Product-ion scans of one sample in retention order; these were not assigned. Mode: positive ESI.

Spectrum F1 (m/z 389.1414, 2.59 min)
161.0602 [7]
177.0536 [9]
203.0522 [3]
211.1341 [5]
245.0997 [3]
327.1404 [32]
329.1218 [9]
371.1330 [5]
389.1421 [100]

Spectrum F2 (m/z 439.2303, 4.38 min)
123.1173 [4]
184.0733 [6]
203.0334 [4]
263.1658 [5]
439.2307 [100]

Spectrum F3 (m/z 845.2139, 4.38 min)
109.0294 [15]
127.0394 [51]
145.0483 [17]
193.0499 [45]
203.0340 [100]
204.0361 [11]
253.0709 [19]
271.0790 [21]
289.0898 [10]
311.0562 [16]
329.0663 [7]
415.1195 [6]
473.1079 [9]
491.1239 [10]

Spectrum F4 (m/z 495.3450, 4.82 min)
259.1660 [100]
260.1707 [15]
275.1189 [4]
277.1773 [32]

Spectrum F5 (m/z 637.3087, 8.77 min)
147.1140 [11]
239.0501 [6]
337.0246 [24]
338.0261 [4]
393.0858 [31]
394.0839 [6]
469.1245 [5]
525.1803 [18]
526.1833 [15]
581.2432 [100]
582.2479 [20]
583.2570 [4]
637.3064 [41]

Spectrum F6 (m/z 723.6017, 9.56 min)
184.0728 [2]
579.5248 [1]
723.6016 [100]

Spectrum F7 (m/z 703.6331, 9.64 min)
124.9962 [1]
184.0730 [55]
185.0749 [2]
339.2881 [1]
384.3258 [16]
385.3279 [7]
401.3532 [8]
402.3591 [3]
418.3580 [2]
665.5959 [4]
666.6080 [2]
682.5935 [2]
701.5657 [7]
703.6337 [100]

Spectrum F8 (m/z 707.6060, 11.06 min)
184.0710 [1]
705.4906 [1]
705.5844 [1]
707.6075 [100]

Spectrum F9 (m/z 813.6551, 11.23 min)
184.0735 [3]
208.0012 [3]
319.2234 [18]
320.2339 [4]
321.2344 [2]
495.4460 [2]
557.4221 [4]
558.4207 [2]
585.4509 [4]
586.4525 [3]
613.4871 [4]
810.5323 [2]
811.6529 [4]
813.6592 [100]

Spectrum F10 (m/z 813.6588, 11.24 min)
184.0720 [3]
319.2249 [10]
320.2300 [2]
321.2367 [3]
495.4358 [2]
530.3963 [2]
557.4154 [6]
558.4274 [2]
563.4728 [2]
585.4448 [4]
586.4366 [2]
613.4835 [2]
811.6473 [3]
813.6564 [100]

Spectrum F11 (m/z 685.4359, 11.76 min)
685.4357 [100]

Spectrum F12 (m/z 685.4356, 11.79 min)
685.4363 [100]

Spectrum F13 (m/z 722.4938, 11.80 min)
439.2026 [2]
495.2665 [14]
496.2696 [4]
551.3293 [18]
552.3322 [6]
553.3359 [1]
607.3928 [15]
608.3959 [7]
609.3998 [1]
663.4546 [11]
664.4563 [5]
685.4368 [100]
686.4407 [24]
687.4479 [1]

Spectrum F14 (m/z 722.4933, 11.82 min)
439.2019 [2]
495.2675 [12]
496.2700 [5]
551.3292 [14]
552.3321 [5]
553.3370 [1]
607.3923 [11]
608.3934 [5]
609.3951 [1]
663.4543 [8]
664.4576 [4]
685.4366 [100]
686.4404 [25]

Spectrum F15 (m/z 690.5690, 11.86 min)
411.3447 [30]
412.3511 [7]
433.3282 [15]
439.3803 [16]
461.3609 [14]
467.4099 [9]
468.4111 [6]
489.3851 [10]
495.4419 [10]
517.4236 [10]
523.4714 [8]
687.4439 [69]
688.4432 [21]
690.5703 [100]

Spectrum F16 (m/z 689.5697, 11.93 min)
155.1408 [3]
383.3157 [3]
411.3488 [10]
412.3555 [4]
433.3358 [5]
461.3625 [4]
523.4693 [3]
545.4569 [2]
551.4999 [3]
686.4410 [42]
687.4453 [12]
689.5680 [100]

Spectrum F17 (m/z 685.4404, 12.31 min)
383.3216 [5]
411.3521 [5]
685.4352 [100]

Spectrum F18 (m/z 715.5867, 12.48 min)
265.2512 [3]
409.3339 [9]
411.3453 [9]
431.3147 [7]
432.3200 [3]
433.3323 [7]
605.5549 [8]
627.5352 [6]
715.5883 [100]

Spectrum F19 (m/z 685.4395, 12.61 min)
682.5797 [6]
685.4355 [100]

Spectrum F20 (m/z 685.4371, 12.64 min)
683.4489 [4]
685.4383 [100]

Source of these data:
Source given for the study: food fermentation metagenome
Instrument: maXis
Preparation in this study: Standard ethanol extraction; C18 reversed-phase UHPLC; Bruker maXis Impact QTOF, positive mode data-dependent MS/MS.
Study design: Beverage samples (teas, coffees, juices, sodas, milks, beers, wines, fermented drinks) were profiled by untargeted LC-MS/MS after ethanol extraction. The study catalogues food metabolomes for a food ontology; there is no treatment design.
Material: sanpellegrino pompelmo
Beverage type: sparkling water
Extract: ethanol
Method: C18 UHPLC, positive mode, maXis Impact
Dataset: GFOP - Food - Beverage - plate28 beverage
Keywords: food, beverage, GFOP
